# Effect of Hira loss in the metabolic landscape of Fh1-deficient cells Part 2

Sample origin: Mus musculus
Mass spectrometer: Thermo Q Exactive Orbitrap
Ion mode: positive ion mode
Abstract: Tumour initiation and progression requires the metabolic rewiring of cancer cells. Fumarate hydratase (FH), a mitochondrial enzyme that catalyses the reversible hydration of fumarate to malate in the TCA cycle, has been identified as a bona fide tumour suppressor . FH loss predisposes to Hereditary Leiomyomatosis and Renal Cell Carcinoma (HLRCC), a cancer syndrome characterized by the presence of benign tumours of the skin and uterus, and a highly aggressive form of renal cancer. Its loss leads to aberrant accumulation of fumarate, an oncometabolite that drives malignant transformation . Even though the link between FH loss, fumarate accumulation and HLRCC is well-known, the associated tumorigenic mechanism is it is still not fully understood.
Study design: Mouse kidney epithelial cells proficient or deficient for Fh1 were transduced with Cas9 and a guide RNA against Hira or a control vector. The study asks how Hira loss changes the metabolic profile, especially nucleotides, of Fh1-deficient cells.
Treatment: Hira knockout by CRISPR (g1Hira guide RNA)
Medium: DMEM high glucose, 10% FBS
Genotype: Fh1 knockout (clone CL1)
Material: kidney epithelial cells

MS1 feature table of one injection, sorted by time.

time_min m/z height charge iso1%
7.61 134.060 1.4e5 - -
7.61 246.133 1.4e5 - -
7.61 212.132 1.4e5 - -
7.63 204.063 8.7e5 1 7
7.63 98.984 7.3e5 - -
7.63 206.081 4.3e5 - -
7.63 363.155 4.0e5 - -
7.63 103.054 2.9e5 - -
7.63 182.068 2.8e5 - -
7.63 346.032 2.1e5 - -
7.63 165.048 1.6e5 - -
7.65 118.065 1.2e6 - -
7.65 95.049 1.1e6 1 4
7.65 102.091 5.4e5 - -
7.65 157.097 2.0e5 - -
7.65 186.124 2.0e5 - -
7.65 94.065 1.3e5 - -
7.67 79.021 1.2e6 - -
7.67 121.065 7.7e5 - -
7.67 124.087 6.7e5 - -
7.67 228.123 4.8e5 - -
7.67 130.050 4.0e5 - -
7.67 107.049 3.0e5 - -
7.67 369.213 2.8e5 - -
7.67 148.097 2.8e5 - -
7.67 404.236 2.7e5 - -
7.67 161.092 2.6e5 - -
7.67 139.015 1.9e5 - -
7.67 305.159 1.8e5 - -
7.67 154.086 1.7e5 - -
7.67 259.154 1.5e5 - -
7.69 226.045 1.3e6 1 12
7.69 91.054 1.1e6 1 12
7.69 137.060 4.4e5 - -
7.69 429.101 2.5e5 - -
7.69 287.149 1.7e5 - -
7.69 77.038 1.6e5 - -
7.69 422.184 1.6e5 - -
7.69 212.112 1.5e5 - -
7.71 165.047 2.9e5 - -
